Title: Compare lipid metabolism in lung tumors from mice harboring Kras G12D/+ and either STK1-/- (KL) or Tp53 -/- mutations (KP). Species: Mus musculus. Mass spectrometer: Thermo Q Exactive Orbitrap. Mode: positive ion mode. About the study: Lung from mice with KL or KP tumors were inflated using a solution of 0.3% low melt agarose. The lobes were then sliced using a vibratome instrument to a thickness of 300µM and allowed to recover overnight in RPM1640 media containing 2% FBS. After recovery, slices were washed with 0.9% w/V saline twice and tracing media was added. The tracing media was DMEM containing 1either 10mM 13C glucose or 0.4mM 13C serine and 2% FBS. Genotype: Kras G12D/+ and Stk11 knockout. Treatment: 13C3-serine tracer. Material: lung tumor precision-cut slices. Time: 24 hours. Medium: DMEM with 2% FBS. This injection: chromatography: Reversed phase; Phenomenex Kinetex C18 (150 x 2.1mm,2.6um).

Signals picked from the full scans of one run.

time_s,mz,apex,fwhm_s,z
1012,505.498,1.2e6,11,-
1013,562.527,9.1e5,17,-
1013,812.734,1.2e6,8,1
1013,918.814,8.8e5,8,-
1014,601.519,2.8e6,25,-
1015,895.716,5.5e6,21,-
1015,577.519,3.2e6,47,-
1015,1731.538,1.7e6,14,-
1015,897.721,1.3e6,18,1
1015,917.813,1.3e6,15,-
1015,864.767,2.4e6,23,-
1015,956.855,1.6e6,27,-
1015,1736.494,1.3e6,14,1
1016,858.764,8.8e5,6,-
1017,905.800,1.8e6,19,-
1017,881.747,4.7e6,19,-
1017,1732.542,2.0e6,9,1
1017,810.660,1.5e6,14,-
1018,838.777,2.6e6,17,-
1018,561.524,2.4e6,22,-
1018,1010.904,9.7e5,32,-
1018,770.665,8.1e5,9,-
1018,896.719,3.9e6,20,-
1018,761.648,2.5e6,12,1
1018,900.765,1.1e6,9,-
1018,857.761,1.0e6,7,-
1020,760.645,5.0e6,12,-
1020,965.699,1.4e6,32,-
1020,904.796,3.6e6,16,-
1020,886.785,2.6e6,24,1
1020,939.683,9.7e5,14,-
1021,578.522,1.4e6,46,-
1021,901.769,8.3e5,9,-
1022,722.666,3.4e6,13,1
1022,811.665,1.1e6,13,-
1022,909.732,9.5e5,26,1
1022,905.778,6.1e6,28,-
1022,949.725,5.8e6,31,1
1022,923.710,3.7e6,17,-
1022,888.765,1.8e6,12,-
1022,687.628,1.4e6,13,1
1022,720.656,1.3e6,15,-
1022,966.703,1.0e6,30,-
1022,599.503,8.9e5,15,-
1023,718.650,8.2e6,19,-
1023,877.715,8.6e5,7,-
1024,906.782,2.1e6,28,-
1024,890.782,1.3e6,5,-
1024,823.739,9.9e5,6,-
1025,832.739,6.1e6,27,1
1025,719.653,4.8e6,15,-
1025,873.764,2.3e6,44,-
1025,738.651,1.9e6,12,1
1025,824.713,1.2e6,10,-
1025,1651.476,8.8e5,10,-
1025,855.744,7.4e5,10,-
1025,840.766,4.2e6,8,1
1025,963.905,1.6e6,42,-
1025,1656.432,8.2e5,9,1
1026,690.609,8.2e5,12,-
1026,906.755,4.2e6,19,1
1026,549.488,3.5e6,13,1
1026,741.601,7.7e5,7,1
1027,797.733,8.2e6,26,-
1027,1571.413,9.9e5,9,-
1028,800.682,6.0e6,25,1
1028,742.634,2.1e6,8,1
1028,1652.480,8.8e5,7,-
1028,910.786,6.0e6,19,1
1028,1025.836,1.4e6,38,-
1028,936.803,1.1e6,23,-
1028,962.902,8.9e5,37,-
1029,818.723,6.2e6,19,-
1029,688.603,5.1e6,13,1
1029,815.652,2.0e6,12,1
1029,1572.417,1.1e6,8,1
1029,908.759,1.0e6,10,-
1029,960.895,2.7e6,49,-
1029,824.734,2.0e6,12,1
1029,521.457,1.8e6,15,1
1029,798.735,1.7e6,12,-
1029,698.629,1.0e6,12,-
1029,877.768,8.2e5,7,-
1029,980.776,7.5e5,25,-
1031,523.472,2.9e6,24,-
1031,1024.833,1.8e6,38,-
1031,976.824,3.7e6,25,-
1032,994.786,7.6e6,29,-
1032,910.761,1.8e6,13,-
1032,940.797,1.2e6,13,1
1032,807.763,1.2e6,21,1
1032,746.666,1.1e6,9,-
1033,889.668,4.7e6,16,1
1033,598.577,7.4e5,9,-
1033,819.727,3.8e6,19,1
1033,524.475,1.1e6,21,1
1033,912.766,9.0e5,15,-
1033,997.793,7.8e5,19,-
1034,786.661,2.2e6,15,1
1034,854.760,1.7e6,16,-
1034,964.909,1.2e6,43,-
1034,979.773,1.4e6,24,-
1034,680.655,1.3e6,9,-
1035,995.789,5.2e6,27,1
1035,898.751,2.4e6,13,1
1035,1068.349,7.9e5,6,-
1035,855.764,1.1e6,15,-
1035,911.765,9.9e5,13,-
1036,806.759,2.2e6,17,-
1036,838.750,2.0e6,15,-
1036,965.911,8.6e5,12,-
1036,962.853,7.9e5,17,-
1037,927.811,6.0e6,23,-
1037,748.527,1.0e6,10,-
1037,999.821,3.6e6,24,1
1037,914.782,1.0e6,24,-
1039,931.763,1.9e6,20,-
1039,900.713,3.5e6,15,1
1039,951.731,1.4e6,32,1
1040,998.817,5.3e6,22,-
1040,1004.864,3.9e6,34,-
1040,933.858,1.1e6,20,-
1040,722.666,1.8e6,8,1
1040,955.816,7.5e5,15,-
1041,978.848,4.6e6,65,-
1041,867.782,3.1e6,23,-
1041,866.782,2.3e6,10,-
1041,961.899,1.8e6,42,-
1041,768.670,1.1e6,13,1
1041,893.585,7.8e5,13,-
1041,1005.867,2.8e6,29,-
1041,1647.448,1.2e6,17,-
1042,929.757,6.6e6,32,1
1042,1035.914,7.6e5,9,-
1042,946.735,9.8e5,24,-
1044,932.855,3.6e6,41,-
1044,889.762,2.9e6,30,-
1044,1648.448,1.4e6,21,1
1044,1646.444,7.8e5,23,-
1044,934.822,4.7e6,29,1
1044,945.732,1.7e6,20,-
1044,836.676,1.0e6,14,1
1045,762.661,4.6e6,13,-
1045,1428.390,2.5e6,13,-
1045,856.740,2.1e6,15,1
1045,907.773,1.6e6,17,1
1045,956.827,1.0e6,10,-
1045,603.535,8.5e5,28,1
1046,956.770,1.5e6,26,-
1046,724.645,7.5e5,20,-
1046,953.757,3.8e6,17,1
1046,912.838,2.1e6,31,-
1046,1429.389,1.4e6,12,1
1046,1006.874,1.2e6,35,-
1046,969.732,1.1e6,14,1
1046,748.681,1.1e6,13,1
1046,988.908,1.0e6,31,-
1046,1650.446,1.0e6,13,1
1046,935.802,8.9e5,26,-
1046,939.779,7.7e5,22,-
1047,1424.392,2.6e6,14,-
1047,763.664,2.2e6,20,1
1047,863.826,1.6e6,24,-
1047,905.827,1.6e6,23,-
1047,954.812,8.0e5,17,-
1047,1425.392,3.7e6,13,1
1047,979.851,2.9e6,66,-
1049,862.787,3.9e6,20,-
1050,987.905,1.7e6,44,-
1050,933.788,1.6e6,26,1
1050,724.527,1.5e6,14,1
1050,959.825,1.3e6,19,1
1050,903.743,1.1e6,25,-
1050,564.543,8.1e5,24,-
1050,890.764,1.5e6,29,-
1052,892.827,9.0e5,27,-
1052,936.836,2.3e6,27,1
1052,864.765,1.8e6,14,-
1052,563.540,1.8e6,23,-
1052,957.789,9.8e5,17,-
1053,782.723,2.7e6,15,1
1053,862.823,2.5e6,27,-
1053,958.822,1.8e6,19,-
1053,913.842,1.4e6,27,1
1053,856.776,8.1e6,17,1
1053,890.817,4.3e6,32,-
1053,906.790,1.2e6,17,-
1053,824.770,7.5e5,19,-
1054,863.790,2.5e6,19,-
1054,876.714,2.3e6,48,-
1054,697.669,1.5e6,21,-
1054,861.731,8.8e5,19,1
1054,887.821,1.4e6,32,-
1054,701.621,9.3e5,21,-
1055,865.769,1.2e6,11,-
1055,907.794,7.8e5,13,-
1055,895.715,7.6e5,10,-
1056,891.820,2.8e6,28,-
1056,891.684,1.1e6,17,-
1056,904.746,7.9e5,19,-
